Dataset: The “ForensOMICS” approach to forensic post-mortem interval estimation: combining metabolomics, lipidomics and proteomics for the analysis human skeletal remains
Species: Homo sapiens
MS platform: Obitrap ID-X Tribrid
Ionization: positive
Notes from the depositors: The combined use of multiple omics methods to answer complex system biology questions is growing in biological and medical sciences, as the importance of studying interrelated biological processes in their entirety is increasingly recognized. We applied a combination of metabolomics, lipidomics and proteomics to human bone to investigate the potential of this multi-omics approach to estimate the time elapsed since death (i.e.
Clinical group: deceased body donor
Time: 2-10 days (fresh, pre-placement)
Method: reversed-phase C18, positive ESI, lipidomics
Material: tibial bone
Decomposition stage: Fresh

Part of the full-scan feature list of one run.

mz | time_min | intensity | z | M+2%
863.5348 | 1.55 | 1.4e6 | 2 | -
523.0005 | 1.55 | 1.2e6 | 3 | -
567.3609 | 1.55 | 1.2e6 | - | -
581.7018 | 1.55 | 1.0e6 | 3 | -
596.7114 | 1.55 | 9.6e5 | - | -
464.2991 | 1.55 | 9.0e5 | 3 | -
885.5474 | 1.55 | 8.2e5 | 2 | -
907.5608 | 1.55 | 6.9e5 | - | -
857.5976 | 1.55 | 6.4e5 | - | -
531.3863 | 1.55 | 6.2e5 | - | -
1036.7694 | 1.55 | 6.1e5 | - | -
487.3606 | 1.55 | 5.7e5 | - | -
626.0624 | 1.55 | 5.4e5 | - | -
995.2188 | 1.55 | 5.3e5 | - | -
878.6391 | 1.55 | 5.1e5 | - | -
655.0789 | 1.55 | 5.1e5 | - | -
716.5143 | 1.55 | 5.0e5 | - | -
973.9955 | 1.55 | 4.8e5 | - | -
575.4125 | 1.55 | 4.5e5 | - | -
1052.7633 | 1.55 | 4.4e5 | - | -
946.4744 | 1.55 | 4.3e5 | - | -
570.4205 | 1.55 | 3.7e5 | - | -
1002.4987 | 1.55 | 3.6e5 | - | -
959.4874 | 1.55 | 3.6e5 | - | -
1009.7422 | 1.55 | 3.4e5 | - | -
619.4387 | 1.55 | 3.4e5 | - | -
832.6350 | 1.55 | 3.3e5 | - | -
772.6125 | 1.55 | 3.2e5 | - | -
664.4637 | 1.55 | 3.1e5 | - | -
1008.7371 | 1.55 | 3.0e5 | - | -
945.4818 | 1.55 | 3.0e5 | - | -
620.4378 | 1.55 | 2.9e5 | - | -
844.0827 | 1.55 | 2.9e5 | - | -
716.5505 | 1.55 | 2.9e5 | - | -
733.5500 | 1.55 | 2.7e5 | - | -
537.6758 | 1.55 | 1.3e6 | - | -
493.6500 | 1.55 | 9.6e5 | 3 | -
478.9747 | 1.55 | 8.6e5 | 3 | -
611.0525 | 1.55 | 8.5e5 | - | -
599.8809 | 1.55 | 8.3e5 | - | -
